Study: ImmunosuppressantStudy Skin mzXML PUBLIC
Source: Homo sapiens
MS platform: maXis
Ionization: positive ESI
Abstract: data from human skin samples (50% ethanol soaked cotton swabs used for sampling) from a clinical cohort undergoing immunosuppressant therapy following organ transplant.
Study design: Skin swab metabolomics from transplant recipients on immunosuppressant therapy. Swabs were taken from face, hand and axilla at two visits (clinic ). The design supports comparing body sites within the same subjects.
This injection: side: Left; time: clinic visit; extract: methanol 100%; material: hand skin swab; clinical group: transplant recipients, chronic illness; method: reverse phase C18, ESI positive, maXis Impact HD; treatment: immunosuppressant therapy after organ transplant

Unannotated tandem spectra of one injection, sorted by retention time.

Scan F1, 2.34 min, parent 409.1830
++++ (above 50% of base peak) | 409.1851
+++ (20-50%) | 278.1614
++ (5-20%) | 111.0854 118.0830 131.0476 131.0841 135.0791 136.0622 143.0892 148.0410 183.0917 193.0786 207.0561 225.1079 233.1105 265.1052 265.1476 286.2304 287.9513 357.1161 405.8466 406.0432

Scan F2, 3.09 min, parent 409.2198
++++ (above 50% of base peak) | 409.2190
+++ (20-50%) | 391.2043 407.2058
++ (5-20%) | 107.0830 119.0458 151.0852 157.0470 157.0970 167.0711 168.0690 177.0949 184.0712 189.0843 190.1373 195.1205 198.0747 223.0909 229.0650 231.1021 237.1044 245.0725 296.1631

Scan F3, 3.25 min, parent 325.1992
++++ (above 50% of base peak) | 325.1989
+++ (20-50%) | 105.0711 137.0594 163.0755 181.0493 323.1817
++ (5-20%) | 94.0429 107.0838 109.0643 119.0874 121.0642 123.0820 131.0479 133.0661 137.0393 137.0909 147.0251 151.0749 159.1140 187.1026 205.1207 269.0345

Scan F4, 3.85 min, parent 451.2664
++++ (above 50% of base peak) | 451.2661
+++ (20-50%) | 251.1599 449.2484
++ (5-20%) | 105.0716 109.0650 137.0989 149.0929 151.0827 177.0577 197.0502 197.1284 233.1074 249.1451 251.1301 257.0717 291.1550 335.1830 347.1795 349.1638 359.1170 393.2181 433.2598

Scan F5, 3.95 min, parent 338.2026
++++ (above 50% of base peak) | 338.2021
+++ (20-50%) | 97.0512 109.0650 110.9783 119.0842 123.0530 125.0448 136.0924 164.0768 166.9384 178.0874 184.0900 189.0651 199.0849 201.0906 222.1003 232.0475 235.1278 237.0891 310.1108 319.1852 320.1931

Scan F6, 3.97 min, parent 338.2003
++++ (above 50% of base peak) | 95.0878 97.1023 109.0672 133.0693 135.1222 144.0820 177.1295 246.0338 247.2097 249.1265 249.1475 320.1934 322.1813 338.2039
+++ (20-50%) | 105.0725 141.0149 157.0571 214.1159 229.0422 233.1959 241.1201 319.1850

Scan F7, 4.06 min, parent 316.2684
++++ (above 50% of base peak) | 212.2012
++ (5-20%) | 155.1433 213.2037
+ (below 5%) | 95.0854 137.1338

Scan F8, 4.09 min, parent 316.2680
++++ (above 50% of base peak) | 212.2021
+++ (20-50%) | 155.1434 213.2048
+ (below 5%) | 81.0671 93.0711 95.0897 105.0390 133.1028 137.1323 165.0962 169.1016 189.1747 201.1443 212.1330 214.2071

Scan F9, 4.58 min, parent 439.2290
++++ (above 50% of base peak) | 439.2303
++ (5-20%) | 99.0817 125.0994 131.0467 135.0800 135.1161 143.1083 145.1061 147.1217 161.0958 179.0988 195.0972 205.1121 212.0954 235.1338 246.1430 251.1281 267.1191 309.1648 436.2700 437.2449 437.2846

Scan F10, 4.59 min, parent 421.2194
++++ (above 50% of base peak) | 240.2318
++ (5-20%) | 183.1745 241.2366 419.2359 419.2757 421.2221
+ (below 5%) | 95.0838 109.1045 133.1015 136.0901 136.9417 147.0806 149.0604 171.0821 174.1366 187.1342 211.0903 233.1169 241.2017 277.1417 361.2341 375.1845

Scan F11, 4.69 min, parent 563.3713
++++ (above 50% of base peak) | 563.3683
++ (5-20%) | 105.0718 123.0427 147.0807 160.1182 177.0526 179.0349 179.1135 209.0785 219.1050 250.1113 251.1278 335.1815 344.1291 347.1549 359.2340 372.1591 403.2518 489.3592 505.3295 547.3857 561.3337

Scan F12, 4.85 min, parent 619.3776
++++ (above 50% of base peak) | 477.9865 540.0066
+++ (20-50%) | 331.9555 393.9723 475.9944 558.0173
++ (5-20%) | 123.0816 153.0956 168.0022 186.9625 189.1142 227.1304 245.1346 289.9432 351.9607 413.9765 415.9724 455.9881 478.9775 503.2910 617.3655 619.3836

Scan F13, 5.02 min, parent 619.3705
++++ (above 50% of base peak) | 540.0073
+++ (20-50%) | 455.9890 475.9948 477.9922 558.0161
++ (5-20%) | 126.0982 163.1102 213.1074 227.1279 245.1394 245.9401 287.9509 331.9543 349.9652 393.9674 413.9787 415.2316 415.9691 457.9871 539.9395 541.0057 617.3601

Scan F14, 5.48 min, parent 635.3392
++++ (above 50% of base peak) | 635.3402
+++ (20-50%) | 249.1111 447.2368
++ (5-20%) | 125.0975 139.0753 191.1053 227.1295 351.2249 373.2036 397.2134 409.2178 410.2164 411.2353 429.2391 435.2291 448.2413 475.2303 476.2309 633.3561
+ (below 5%) | 153.0523 246.1023 487.2316

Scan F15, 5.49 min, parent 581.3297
++++ (above 50% of base peak) | 581.3297
+++ (20-50%) | 579.3502
++ (5-20%) | 121.1040 163.0326 167.0848 177.1308 189.1083 195.1002 211.0915 214.1174 231.1255 267.1743 277.2193 331.1937 343.2612 362.2021 393.2267 394.2316 409.2188 421.2201 422.2283 428.0673

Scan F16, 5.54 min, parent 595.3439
++++ (above 50% of base peak) | 595.3413
++ (5-20%) | 95.0876 107.0739 123.0420 135.1227 173.0938 184.0756 189.1128 211.0950 250.0701 275.2009 307.1161 324.2646 397.1755 407.2376 409.2230 433.2287 435.2260 437.2556 467.2338 578.3400 593.3294

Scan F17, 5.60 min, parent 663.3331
++++ (above 50% of base peak) | 663.3345
+++ (20-50%) | 249.1099 355.1532 475.2289 661.3781
++ (5-20%) | 127.1154 153.0572 163.1114 179.1413 184.0748 211.1031 214.1227 221.0923 227.1267 241.1550 437.2220 439.2097 476.2284 477.2341 505.2807 661.3242 661.4144

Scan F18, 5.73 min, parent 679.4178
++++ (above 50% of base peak) | 679.4171
+++ (20-50%) | 227.1305 677.3494
++ (5-20%) | 135.0803 135.1193 169.1224 184.0762 191.1064 196.0675 203.1205 213.1610 219.1041 235.0941 249.1074 277.1430 319.2246 373.2160 385.6832 389.2779 477.2502 515.3212 665.4401

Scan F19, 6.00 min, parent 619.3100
++++ (above 50% of base peak) | 619.3071
+++ (20-50%) | 477.9884 540.0052 558.0175
++ (5-20%) | 227.1298 247.9342 269.9403 277.2157 289.9440 318.2149 331.9512 351.9582 353.9533 393.9731 413.9765 415.9747 431.2832 455.9927 457.9852 475.9950 499.3694 541.0109

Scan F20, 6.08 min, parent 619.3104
++++ (above 50% of base peak) | 619.3113
+++ (20-50%) | 477.9906 540.0072
++ (5-20%) | 133.0841 168.0014 227.1291 269.9408 331.9548 393.9757 415.9768 455.9846 475.9917 499.3589 558.0157 617.3553
+ (below 5%) | 203.1263 285.9477 331.9258 413.9779 457.9794 539.3499 559.0168

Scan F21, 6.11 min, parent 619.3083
++++ (above 50% of base peak) | 619.3091
+++ (20-50%) | 540.0059
++ (5-20%) | 351.9579 393.9707 455.9889 475.9976 477.9893 499.3617 558.0174
+ (below 5%) | 102.0679 189.1141 193.1229 227.1303 248.9824 289.9446 371.9672 413.9780 415.2279 415.9706 457.9847 500.3634 541.0081

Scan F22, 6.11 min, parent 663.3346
++++ (above 50% of base peak) | 663.3356
++ (5-20%) | 133.0869 189.1222
+ (below 5%) | 95.0838 135.0999 177.1140 219.1392 221.1400 235.1694 265.1664 275.1608 276.1626 317.2194 329.2035 350.1917 367.2255 397.2194 454.3333 455.3494 543.3853 544.4125 657.3611

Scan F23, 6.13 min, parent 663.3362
++++ (above 50% of base peak) | 663.3351
++ (5-20%) | 184.0748 227.1265 543.3881
+ (below 5%) | 89.0586 155.1062 177.1148 189.1156 221.1488 223.1327 255.2377 283.2586 379.1717 397.2192 429.2589 561.3954 562.3945 563.4042 594.3151 595.3302 661.4031 661.4238

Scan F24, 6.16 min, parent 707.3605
++++ (above 50% of base peak) | 707.3608
++ (5-20%) | 89.0608 184.0762 189.1140 227.1291 383.1855 605.4215 607.4352 705.4188
+ (below 5%) | 102.0701 109.1003 111.0798 125.0967 133.0838 159.1124 177.1060 213.1144 245.1369 277.2210 487.3192 491.1998 606.4207

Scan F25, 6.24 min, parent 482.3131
++++ (above 50% of base peak) | 283.2625
+++ (20-50%) | 227.2003 284.2678
++ (5-20%) | 135.0790 228.2038 244.0830 335.2212
+ (below 5%) | 102.0923 105.0716 125.1365 133.0898 179.1000 209.1012 215.0871 221.1932 229.0871 251.1293 280.1346 284.1351 318.1863 331.1898 337.2361

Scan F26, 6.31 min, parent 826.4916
++++ (above 50% of base peak) | 227.1282 245.1391 313.2729
+++ (20-50%) | 314.2746 483.3663
++ (5-20%) | 125.0959 133.0879 171.1001 177.1109 189.1130 221.1339 228.1316 246.1401 255.2343 283.2623 484.3711 758.9420 823.4390
+ (below 5%) | 154.0936 189.1772 190.1203 207.7814

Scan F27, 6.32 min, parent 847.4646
++++ (above 50% of base peak) | 847.4667
+++ (20-50%) | 133.0865 177.1135 283.2634
++ (5-20%) | 87.0441 89.0593 102.0620 151.1071 157.0868 177.0944 184.0726 187.1013 189.1136 199.1360 221.1404 245.1395 255.2319 284.2617 337.3136 375.1956 403.3626 591.2213

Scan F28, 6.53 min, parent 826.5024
++++ (above 50% of base peak) | 283.2639
+++ (20-50%) | 133.0862 284.2664
++ (5-20%) | 89.0594 113.0577 124.0815 131.0687 177.1130 221.1367 243.1191 283.1770 393.2154 427.2054 437.2375 823.4492 824.4483
+ (below 5%) | 87.0427 184.0740 309.1925 371.2345 375.1959 746.4096

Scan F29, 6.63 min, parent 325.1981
++++ (above 50% of base peak) | 186.2211
+++ (20-50%) | 184.2062 325.2004
++ (5-20%) | 163.1112 185.0827 187.1993 187.2277 193.0423 205.0119 214.1562 265.1060 269.0961

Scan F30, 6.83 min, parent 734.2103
++++ (above 50% of base peak) | 283.2634
+++ (20-50%) | 284.2668
++ (5-20%) | 89.0593 133.0860 166.0903 177.1125
+ (below 5%) | 102.0660 134.0889 168.1079 188.1010 199.0955 210.1193 221.1381 239.1491 255.2338 283.1754 285.2688 311.2947 331.1750 333.1887 377.2127 633.4539

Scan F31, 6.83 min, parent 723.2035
++++ (above 50% of base peak) | 283.2639
+++ (20-50%) | 284.2673
++ (5-20%) | 89.0593 133.0861 177.1124 311.2930
+ (below 5%) | 102.0677 113.0585 117.0912 134.0895 146.0936 166.0902 188.1031 210.1163 221.1378 232.1309 283.1764 333.1862 377.2150 421.2404 701.3912 721.4705

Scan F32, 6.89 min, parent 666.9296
++++ (above 50% of base peak) | 283.2640
+++ (20-50%) | 133.0855 284.2679 311.2941
++ (5-20%) | 89.0598 177.1128 283.1758 312.2970 377.2185
+ (below 5%) | 87.0430 117.0902 131.0706 144.0778 184.0749 188.1058 221.1386 227.1261 333.1898 481.2618 613.3427 664.4595 665.4232

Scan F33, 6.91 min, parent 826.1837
++++ (above 50% of base peak) | 283.2639
+++ (20-50%) | 284.2668 311.2951
++ (5-20%) | 89.0591 133.0860 177.1128 377.2126
+ (below 5%) | 102.0669 134.0895 163.1497 166.0894 175.0959 188.1041 221.1398 283.1757 285.2711 312.2975 333.1875 419.2264 595.3289 823.4446 824.4399

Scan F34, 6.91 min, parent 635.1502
++++ (above 50% of base peak) | 283.2631
+++ (20-50%) | 284.2653 311.2951
++ (5-20%) | 89.0581 133.0859 177.1131 184.0752 221.1361 312.2986 377.2165 633.4481
+ (below 5%) | 95.0852 102.0692 117.0909 144.0781 175.0971 210.1155 243.1211 254.1458 283.1732 331.1712 421.2372

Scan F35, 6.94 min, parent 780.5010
++++ (above 50% of base peak) | 283.2638
+++ (20-50%) | 284.2669 311.2938
++ (5-20%) | 89.0600 133.0861 177.1122 312.2972 377.2152
+ (below 5%) | 102.0676 124.0804 131.0719 134.0892 146.0941 166.0901 188.1018 221.1403 265.1650 283.1767 285.2678 333.1895 421.2410 463.2503

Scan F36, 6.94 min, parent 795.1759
++++ (above 50% of base peak) | 283.2633 311.2944
+++ (20-50%) | 133.0861 177.1126 312.2989
++ (5-20%) | 89.0597 188.1027 210.1178 221.1396 239.1515 284.2661 377.2138
+ (below 5%) | 102.0676 144.0775 146.0938 166.0908 178.1171 199.1275 232.1292 243.1194 283.1780 421.2413

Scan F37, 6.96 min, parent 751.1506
++++ (above 50% of base peak) | 283.2634
+++ (20-50%) | 284.2669 311.2943
++ (5-20%) | 89.0594 133.0858 177.1128 221.1404 312.2979
+ (below 5%) | 87.0445 102.0669 144.0768 188.1024 210.1159 239.2390 283.1775 285.2705 309.1904 333.1899 377.2145 437.2387 457.2747 749.4146

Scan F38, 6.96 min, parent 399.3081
++++ (above 50% of base peak) | 399.3076
++ (5-20%) | 296.2942 311.2942
+ (below 5%) | 116.0747 123.0662 133.1073 137.1328 147.1185 148.1233 157.0968 170.1260 221.1219 231.1897 292.2942 297.2988 298.3019 312.2747 312.3003 324.3254 330.1252 383.3244 395.2489

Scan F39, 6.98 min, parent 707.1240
++++ (above 50% of base peak) | 283.2639
+++ (20-50%) | 284.2670
++ (5-20%) | 133.0858 177.1128
+ (below 5%) | 89.0587 188.1036 221.1383 283.1751 285.2694 311.2951 327.2003 333.1856 377.2150

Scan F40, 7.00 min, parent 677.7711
++++ (above 50% of base peak) | 283.2632
++ (5-20%) | 89.0592 133.0858 177.1124 284.2661
+ (below 5%) | 221.1383 239.2375 283.1740 285.2693 311.2930 333.1885 377.2125 421.2423

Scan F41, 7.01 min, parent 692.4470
++++ (above 50% of base peak) | 283.2628
+++ (20-50%) | 311.2921
++ (5-20%) | 89.0590 133.0859 134.0872 177.1122 284.2663 312.2974
+ (below 5%) | 113.0604 117.0918 221.1386 227.1314 239.1529 239.2362 283.1760 285.2692 309.2775 333.1902 377.2132 421.2379 463.2449 471.2897

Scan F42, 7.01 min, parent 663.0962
++++ (above 50% of base peak) | 283.2627
+++ (20-50%) | 284.2658
++ (5-20%) | 133.0857 177.1121 377.2122
+ (below 5%) | 89.0598 102.0668 166.0901 221.1399 283.1728 311.2928 333.1870 421.2393

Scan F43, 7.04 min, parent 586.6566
++++ (above 50% of base peak) | 311.2931
+++ (20-50%) | 133.0850 283.2619 312.2959
++ (5-20%) | 89.0586 177.1118 221.1379 256.2631 284.2680 377.2151 481.2568
+ (below 5%) | 87.0442 95.0848 109.1006 117.0911 124.0784 222.1369 283.1755 313.2984 333.1856 349.1819 525.2817

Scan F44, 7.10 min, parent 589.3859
++++ (above 50% of base peak) | 283.2629
++ (5-20%) | 89.0592 111.0768 133.0847 145.0370 175.0941 177.1124 197.1337 203.0860 254.1391 265.1643 283.1798 284.2662 311.2495 311.2927 317.1921 333.2766 377.2133 393.3527 525.2800 527.3389 561.7602

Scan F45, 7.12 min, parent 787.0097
++++ (above 50% of base peak) | 283.2632
+++ (20-50%) | 284.2662
++ (5-20%) | 133.0860 177.1120 311.2936
+ (below 5%) | 89.0592 283.1743 285.2680 377.2164

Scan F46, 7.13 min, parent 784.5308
++++ (above 50% of base peak) | 283.2633
++ (5-20%) | 133.0855 177.1118 284.2667 311.2942
+ (below 5%) | 89.0589 184.0728 221.1375 283.1747 285.2688 312.2957 327.2013 377.2138 781.5052 782.5114

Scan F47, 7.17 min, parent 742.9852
++++ (above 50% of base peak) | 283.2638
+++ (20-50%) | 284.2665
++ (5-20%) | 133.0865 177.1126 311.2950
+ (below 5%) | 89.0599 109.0983 125.0950 134.0903 166.0893 175.0984 221.1390 227.1282 239.1451 265.1639 283.1798 312.2964 377.2159 596.3124 647.4664 677.4779 742.9921

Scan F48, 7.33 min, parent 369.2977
++++ (above 50% of base peak) | 369.2969
++ (5-20%) | 97.0646 111.0454 123.0949 125.0603 135.1183 213.9787 219.1776 268.2655 324.3506
+ (below 5%) | 269.2676

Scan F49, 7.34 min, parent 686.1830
++++ (above 50% of base peak) | 311.2948
+++ (20-50%) | 312.2977
++ (5-20%) | 89.0599 133.0859 177.1125 377.2165 421.2396
+ (below 5%) | 102.0679 134.0904 144.0770 166.0902 188.1033 210.1161 221.1387 232.1283 283.1776 309.2782 313.3022 327.2023 333.1910 457.2801 569.3140

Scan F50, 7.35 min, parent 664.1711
++++ (above 50% of base peak) | 311.2945
+++ (20-50%) | 312.2973
++ (5-20%) | 133.0856 177.1131 377.2151
+ (below 5%) | 89.0591 144.0762 166.0910 184.0750 188.1026 199.0945 210.1153 221.1391 232.1297 254.1454 283.1752 283.2643 309.2785 313.2997 333.1901 421.2407 595.3271

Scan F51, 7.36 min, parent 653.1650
++++ (above 50% of base peak) | 311.2949
+++ (20-50%) | 312.2981
++ (5-20%) | 133.0858 144.0779 177.1124 377.2139
+ (below 5%) | 87.0443 89.0593 102.0687 166.0914 184.0739 188.1026 221.1407 283.1757 313.3010 393.2104 421.2416 569.3118 613.3368 651.4171

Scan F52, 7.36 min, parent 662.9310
++++ (above 50% of base peak) | 311.2953
+++ (20-50%) | 312.2979
++ (5-20%) | 89.0600 133.0871 177.1119 221.1386 421.2389
+ (below 5%) | 149.1333 166.0893 188.1037 210.1169 239.1501 283.1778 287.1469 313.3005 331.1736 333.1874 375.1958 377.2145 393.2103 481.2625 486.3083

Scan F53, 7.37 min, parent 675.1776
++++ (above 50% of base peak) | 311.2944
+++ (20-50%) | 312.2983
++ (5-20%) | 89.0605 133.0875 177.1126 283.1740 283.2639 339.3307 377.2160
+ (below 5%) | 129.0732 184.0755 188.1007 217.1980 236.1242 333.1850 421.2424 435.2211 509.3365 569.3168 656.1315 657.3632 673.4276

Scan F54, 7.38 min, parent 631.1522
++++ (above 50% of base peak) | 311.2948
+++ (20-50%) | 312.2986
++ (5-20%) | 133.0857 177.1120 377.2134
+ (below 5%) | 89.0597 95.0850 109.1011 144.0784 188.1022 221.1369 243.1187 254.1431 283.1756 313.3008 333.1851 421.2390 481.2663 567.2966 613.3332

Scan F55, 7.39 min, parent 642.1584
++++ (above 50% of base peak) | 311.2953
+++ (20-50%) | 312.2981
++ (5-20%) | 89.0602 133.0857 166.0918 177.1123 221.1391 377.2148 421.2418
+ (below 5%) | 95.0858 144.0771 265.1647 283.1747 313.2993 327.2019 331.1701 333.1894 375.1991 378.2220 393.2105 419.2219 613.3339

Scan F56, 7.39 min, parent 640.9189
++++ (above 50% of base peak) | 311.2944
+++ (20-50%) | 133.0851 312.2966
++ (5-20%) | 177.1127 377.2141 421.2398
+ (below 5%) | 89.0604 113.0592 199.0902 221.1363 283.1765 283.2635 313.2990 333.1870 375.2007 393.2044 455.3039 481.2636 513.3311 525.2856 613.3360 622.6235

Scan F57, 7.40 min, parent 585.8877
++++ (above 50% of base peak) | 311.2942
+++ (20-50%) | 312.2977
++ (5-20%) | 89.0596 95.0845 133.0859 177.1123 377.2148 525.2847 569.3115
+ (below 5%) | 87.0441 117.0918 188.1028 221.1360 239.1485 283.1766 283.2623 313.3024 331.1761 333.1884 397.3111 437.2325 507.2811

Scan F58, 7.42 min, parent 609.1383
++++ (above 50% of base peak) | 311.2945
++ (5-20%) | 89.0593 133.0862 177.1122 312.2989 377.2159 421.2437
+ (below 5%) | 95.0859 144.0770 221.1385 239.1490 283.1762 313.3018 333.1901 375.1971 439.2335 481.2613 485.3112 525.2897 529.4100 551.3101 569.3141

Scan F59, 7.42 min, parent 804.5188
++++ (above 50% of base peak) | 283.2638 311.2950
+++ (20-50%) | 133.0858 312.2980
++ (5-20%) | 89.0601 177.1125 184.0741 283.1737 284.2663 377.2150 802.5865
+ (below 5%) | 87.0430 144.0768 166.0878 175.0960 188.1031 221.1397 313.2984 333.1866 421.2400 701.3905 785.5629

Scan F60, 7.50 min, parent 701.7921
++++ (above 50% of base peak) | 311.2945
+++ (20-50%) | 312.2978
++ (5-20%) | 89.0590 133.0857 177.1117
+ (below 5%) | 188.1037 283.1761 313.3020 333.1906 377.2135 421.2415

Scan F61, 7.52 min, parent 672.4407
++++ (above 50% of base peak) | 311.2946
+++ (20-50%) | 312.2978
++ (5-20%) | 133.0858 177.1121 377.2143
+ (below 5%) | 89.0589 109.1009 166.0897 188.1033 221.1380 283.1740 313.2993 333.1861 355.3177 421.2393

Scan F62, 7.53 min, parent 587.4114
++++ (above 50% of base peak) | 587.4116
++ (5-20%) | 284.2649 311.2938 585.3945
+ (below 5%) | 90.0564 123.0463 131.0840 135.1533 160.9717 188.1051 189.1115 199.1494 228.1295 237.1625 283.2641 331.1758 403.2347 487.3228 496.0444 529.3280 532.3405 548.8698

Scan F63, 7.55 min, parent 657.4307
++++ (above 50% of base peak) | 311.2945
+++ (20-50%) | 312.2975
++ (5-20%) | 89.0604 133.0859 177.1127 377.2159
+ (below 5%) | 95.0832 153.0912 166.0877 188.1039 199.0920 221.1394 313.3038 331.1720 333.1855 339.3279 349.1839 421.2383 463.2490 557.3691 613.3418 657.4354
